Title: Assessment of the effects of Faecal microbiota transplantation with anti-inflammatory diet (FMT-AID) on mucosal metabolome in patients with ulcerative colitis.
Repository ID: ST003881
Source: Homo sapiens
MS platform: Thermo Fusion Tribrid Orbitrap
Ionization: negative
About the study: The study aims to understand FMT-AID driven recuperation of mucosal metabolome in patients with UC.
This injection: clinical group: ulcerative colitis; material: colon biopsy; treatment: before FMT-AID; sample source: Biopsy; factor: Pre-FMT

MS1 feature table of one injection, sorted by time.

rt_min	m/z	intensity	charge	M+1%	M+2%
0.94	197.895	6.6e4	-	-	-
0.94	417.021	5.0e4	-	-	-
0.94	381.812	4.9e4	-	-	-
0.94	124.991	4.8e4	-	-	-
0.94	438.982	4.7e4	-	-	-
0.94	194.941	4.6e4	-	-	-
0.94	159.965	4.0e4	-	-	-
0.94	306.998	3.8e4	-	-	-
0.94	496.003	3.7e4	-	-	-
0.94	250.973	3.5e4	-	-	-
0.94	579.074	3.4e4	-	-	-
0.94	445.888	3.0e4	-	-	-
0.94	268.916	2.8e4	-	-	-
0.94	779.083	2.8e4	-	-	-
0.94	326.065	2.7e4	-	-	-
0.94	715.007	2.7e4	-	-	-
0.94	526.998	2.5e4	-	-	-
0.94	431.036	2.4e4	-	-	-
0.94	447.031	2.2e4	-	-	-
0.94	399.010	2.2e4	-	-	-
0.94	210.911	2.2e4	-	-	-
0.94	647.040	2.1e4	-	-	-
0.94	176.931	2.1e4	-	-	-
0.94	425.038	1.9e4	-	-	-
0.94	513.080	1.9e4	-	-	-
0.94	138.980	1.8e4	-	-	-
0.94	510.859	1.8e4	-	-	-
0.94	254.054	1.6e4	-	-	-
0.94	99.926	1.5e4	-	-	-
0.94	284.978	1.3e4	-	-	-
0.96	116.951	1.2e5	-	-	-
0.96	476.958	1.1e5	-	-	-
0.96	560.079	1.1e5	-	-	-
0.96	266.959	8.4e4	-	-	-
0.96	259.016	7.9e4	-	-	-
0.96	126.980	7.5e4	-	-	-
0.96	167.837	5.0e4	-	-	-
0.96	319.811	4.7e4	-	-	-
0.96	424.966	4.6e4	-	-	-
0.96	306.939	4.0e4	-	-	-
0.96	388.065	3.8e4	-	-	-
0.96	190.952	3.7e4	-	-	-
0.96	343.020	3.6e4	-	-	-
0.96	357.013	3.1e4	-	-	-
0.96	98.956	2.8e4	-	-	-
0.96	236.024	2.7e4	-	-	-
0.96	639.012	2.7e4	-	-	-
0.96	321.809	2.7e4	-	-	-
0.96	505.073	2.6e4	-	-	-
0.96	459.031	2.4e4	-	-	-
0.96	369.977	2.3e4	-	-	-
0.96	78.919	1.8e4	-	-	-
0.96	330.871	1.6e4	-	-	-
0.99	303.012	1.0e5	-	-	-
0.99	371.015	8.6e4	-	-	-
0.99	132.997	7.2e4	-	-	-
0.99	252.973	7.1e4	-	-	-
0.99	159.011	6.5e4	-	-	-
0.99	363.033	5.0e4	-	-	-
0.99	118.948	4.3e4	-	-	-
0.99	214.996	3.7e4	-	-	-
0.99	423.056	3.6e4	-	-	-
0.99	267.012	2.8e4	-	-	-
0.99	925.246	2.4e4	-	-	-
0.99	321.023	2.2e4	-	-	-
0.99	382.031	1.8e4	-	-	-
1.02	244.023	1.2e5	-	-	-
1.02	133.017	1.1e5	-	-	-
1.02	257.879	8.2e4	-	-	-
1.02	71.014	8.2e4	-	-	-
1.02	133.017	7.5e4	-	-	-
1.02	133.030	6.4e4	-	-	-
1.02	343.052	5.9e4	-	-	-
1.02	357.071	4.3e4	-	-	-
1.02	290.088	3.3e4	-	-	-
1.02	221.903	3.2e4	-	-	-
1.05	174.041	1.0e5	-	-	-
1.05	136.028	8.3e4	-	-	-
1.05	116.035	6.6e4	-	-	-
1.05	146.997	5.8e4	-	-	-
1.05	259.876	5.6e4	-	-	-
1.05	89.015	4.9e4	-	-	-
1.05	362.975	4.8e4	-	-	-
1.05	203.799	4.4e4	-	-	-
1.05	517.998	3.9e4	-	-	-
1.05	211.001	3.9e4	-	-	-
1.05	443.046	3.3e4	-	-	-
1.05	229.049	2.3e4	-	-	-
1.05	280.993	2.3e4	-	-	-
1.05	237.003	2.2e4	-	-	-
1.05	199.969	2.0e4	-	-	-
1.05	81.978	1.8e4	-	-	-
1.05	313.045	1.5e4	-	-	-
1.05	213.017	1.4e4	-	-	-
1.08	196.811	9.4e4	-	-	-
1.08	116.072	8.4e4	-	-	-
1.08	411.056	8.3e4	-	-	-
1.08	152.023	6.1e4	-	-	-
1.08	307.048	5.8e4	-	-	-
1.08	125.001	4.7e4	-	-	-
